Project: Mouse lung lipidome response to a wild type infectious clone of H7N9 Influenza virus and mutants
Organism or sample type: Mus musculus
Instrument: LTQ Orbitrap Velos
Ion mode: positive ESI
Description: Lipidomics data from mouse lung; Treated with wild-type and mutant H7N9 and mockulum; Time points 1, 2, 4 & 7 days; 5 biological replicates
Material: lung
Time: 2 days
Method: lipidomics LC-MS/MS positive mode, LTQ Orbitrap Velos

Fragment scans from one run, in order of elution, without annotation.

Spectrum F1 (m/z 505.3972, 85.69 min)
strong (>30%): 487.4731 445.2395
medium (5-30%): 496.9588 488.3856 486.7975 469.5344 460.2976 459.3387 448.5271 447.2358 446.4617 441.4241 431.3631 417.4362 405.3788 387.2357 373.2031 365.3777 319.1035 311.2680 283.1215 277.2842

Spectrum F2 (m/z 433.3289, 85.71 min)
strong (>30%): 149.0224 98.9837
medium (5-30%): 210.9491 208.9519

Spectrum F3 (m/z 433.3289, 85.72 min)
strong (>30%): 322.8824 320.8928 293.1509 289.0698 275.1405 141.0735 127.0773
medium (5-30%): 433.3290 416.3593 415.4110 375.1912 319.0197 307.1547 210.9174 208.8932 148.9760 85.0944
weak (<5%): 414.4392 373.2720 345.1782 321.8878 239.0201

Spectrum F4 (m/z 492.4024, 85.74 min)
strong (>30%): 448.3980
medium (5-30%): 475.4517 447.4533
weak (<5%): 433.3117

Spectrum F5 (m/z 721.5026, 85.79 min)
strong (>30%): 184.0721
medium (5-30%): 636.0464 360.9341 272.8457 185.0752 181.0825 123.0410 100.1118
weak (<5%): 714.1952 309.9736 294.9978 264.7145 261.8049 159.1686 156.0726 123.9541 118.8860 117.0805

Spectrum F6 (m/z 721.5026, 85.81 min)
strong (>30%): 703.7407 661.4747 184.0503
medium (5-30%): 704.6331 702.9369 691.5287 676.8058 663.5590 647.3954 645.5746 633.4531 623.6670 604.7415 597.6211 595.3612 591.5074 578.7851 575.4709 559.3583 519.2152 517.4087 443.2974

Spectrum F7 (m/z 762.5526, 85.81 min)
strong (>30%): 184.0723 100.1117
medium (5-30%): 607.3879 551.3252 495.2633
weak (<5%): 663.4503 185.0756 124.9990

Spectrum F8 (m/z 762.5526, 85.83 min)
strong (>30%): 663.4742
medium (5-30%): 744.8093 607.5150 184.0524
weak (<5%): 745.6508 743.8558 702.6475 664.4155 577.5940

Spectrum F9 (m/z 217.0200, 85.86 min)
strong (>30%): 199.2021 176.0003 173.1688 157.1038 155.0865
medium (5-30%): 200.1634 198.1196 189.1771 185.1546 175.0978 159.1783 157.9883 156.0877 147.1273 143.1198 133.0620 129.1669 115.0845 111.0851 109.0146
weak (<5%): 183.9591 151.1860

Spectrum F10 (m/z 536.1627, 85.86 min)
strong (>30%): 344.9745 299.0601 281.0496 149.0440
medium (5-30%): 417.8546 415.0341 359.0266 358.8418 341.0166 326.9637 239.0931 225.0418 223.0620 221.0830 167.0544
weak (<5%): 476.8695 355.0674 320.9187 302.9070 283.0277 147.0649 100.1117

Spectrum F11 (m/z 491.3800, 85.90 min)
strong (>30%): 473.3871 431.3248
medium (5-30%): 483.1021 474.3853 455.4373 450.2028 446.3412 435.4025 433.3837 417.4302 403.3705 392.3608 391.3292 389.3509 377.3528 333.3163 329.3010 123.1112
weak (<5%): 447.3551 405.1788 285.2188 195.0953

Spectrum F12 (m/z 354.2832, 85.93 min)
strong (>30%): 175.0672 103.0576
medium (5-30%): 337.2343 336.3765

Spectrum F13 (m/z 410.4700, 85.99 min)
strong (>30%): 393.2296 392.3158 350.3371 216.9465
medium (5-30%): 375.3194 374.3786 369.1656 365.3446 364.3039 353.2280 352.2902 351.1938 336.3999 325.1692 322.2626 311.2738 298.2062 267.0434 181.1270 164.1254 123.1187 97.1246

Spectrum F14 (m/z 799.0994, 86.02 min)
strong (>30%): 781.6990 780.7125 740.7169 739.6255
medium (5-30%): 756.6489 755.6680 741.7296 738.7012 725.6223 724.7242 714.7240 711.7551 675.5952 669.5061 657.6079 637.5773 617.2186 607.5179 567.5105 547.3545 525.4092 184.0152

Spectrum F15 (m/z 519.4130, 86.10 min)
strong (>30%): 501.4444 459.3533
medium (5-30%): 503.2558 502.3049 500.5197 483.5135 474.4048 473.3272 461.4066 460.4092 457.4698 445.2779 431.1889 403.2815 389.2209 387.2809 371.2596 327.1331 325.2047 255.1752 253.1498 195.0737

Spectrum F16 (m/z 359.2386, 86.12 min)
strong (>30%): 342.2477 341.1959 299.1726
medium (5-30%): 331.2600 323.3002 317.1118 314.2381 313.1491 311.1822 303.2254 301.1089 285.2162 275.1018 271.2538 255.1357 233.2059 229.0639 211.0861 197.0544 179.1152 137.0598 111.1198

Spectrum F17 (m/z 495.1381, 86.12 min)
strong (>30%): 259.0637
medium (5-30%): 439.2013 383.1389
weak (<5%): 327.0763

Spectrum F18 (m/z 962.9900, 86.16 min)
strong (>30%): 945.9916 944.9137 928.0358 904.9078 758.7640
medium (5-30%): 954.5471 929.8242 929.0737 920.5458 902.8367 900.8710 885.7395 881.8093 830.6638 799.8801 768.9957 682.2852 660.5009 659.5183 644.7212 643.1401 311.2826

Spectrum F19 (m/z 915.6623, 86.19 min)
strong (>30%): 469.3321
medium (5-30%): 897.9550 857.4236 855.7117
weak (<5%): 897.1643 853.9598 470.2825

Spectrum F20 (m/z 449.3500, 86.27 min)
strong (>30%): 431.3783 308.1559 291.1346 290.1475 289.1054 142.0655 141.0807
medium (5-30%): 449.3535 433.1457 432.2775 430.4343 413.3220 403.3894 391.3387 389.3518 361.3295 319.2172 309.2468 307.1920 149.0926 143.0423 100.1276

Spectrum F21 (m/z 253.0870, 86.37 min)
strong (>30%): 235.1409 210.9562
medium (5-30%): 217.1479 207.1762 197.1450 195.0905 193.0154 179.1718 169.0205 123.0886
weak (<5%): 236.2137 225.1850 177.1331 165.1232 153.1971 151.0643 137.1815 111.1464 100.1254

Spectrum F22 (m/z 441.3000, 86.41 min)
strong (>30%): 424.2829 423.3953 381.2552 315.2188
medium (5-30%): 405.3195 399.3730 395.4410 383.2111 367.2709 353.1532 325.1815 311.2062 309.1666 287.1977 283.2130 269.2129 259.1974 255.1002 253.0676 251.1078 237.1306 197.0591

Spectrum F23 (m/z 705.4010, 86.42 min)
strong (>30%): 259.0635 184.0722
medium (5-30%): 579.3550 469.3257 453.2157 195.0982 123.0409
weak (<5%): 449.2859 430.7213 255.1191 239.1260 228.0775 213.0349 211.0933 202.0883 181.0858 122.8774 91.9751

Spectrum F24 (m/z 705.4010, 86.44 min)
strong (>30%): 469.3539 258.9994
medium (5-30%): 687.6806 687.0264 645.4887 579.4758
weak (<5%): 688.6805 617.5590 575.4430 573.4948 559.5530 517.3871 453.2909 311.1765 183.9993

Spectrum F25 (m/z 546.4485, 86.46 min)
strong (>30%): 529.4146 447.3436
medium (5-30%): 528.5044 486.4081
weak (<5%): 527.6007 511.5579 502.5003 488.2979 448.0447

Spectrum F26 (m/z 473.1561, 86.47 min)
strong (>30%): 237.0818 195.0349
medium (5-30%): 417.2170 361.1553 296.9409 267.1187 255.1187 181.0819 116.9675 103.0748
weak (<5%): 399.1981 341.1524 332.1814 325.1625 283.1112 281.1321 253.1408 223.0911 209.0779 197.0783 193.0811 123.0411

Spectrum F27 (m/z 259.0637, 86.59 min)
strong (>30%): 242.1046 241.1299 216.9908 156.9358
medium (5-30%): 231.1536 230.2780 223.1189 215.0037 213.1019 203.2304 201.0641 198.9843 198.1416 177.0071 173.8943 169.1688 161.1111 153.0595 149.0874 147.0485 129.0784 112.0826

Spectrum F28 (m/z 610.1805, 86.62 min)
strong (>30%): 355.0682 285.0084
medium (5-30%): 418.9933 415.0348 400.9830 344.9743 299.0605 283.2620 281.0499 239.0937 221.0831 149.0442
weak (<5%): 266.9980 255.2305 225.0420 167.0547 100.1118

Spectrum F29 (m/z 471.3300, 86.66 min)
strong (>30%): 454.3607 453.3660 413.3447 411.2809 271.2018
medium (5-30%): 435.3734 397.2918 383.2529 341.1645 339.0843 331.1591 330.1425 325.2910 323.1379 309.2370 283.1507 281.1476 270.1714 267.1314 255.1082 221.1203 209.0847

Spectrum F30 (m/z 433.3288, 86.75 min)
strong (>30%): 149.0224 98.9837
medium (5-30%): 210.9487 208.9517
weak (<5%): 320.9185 238.9979 212.9454
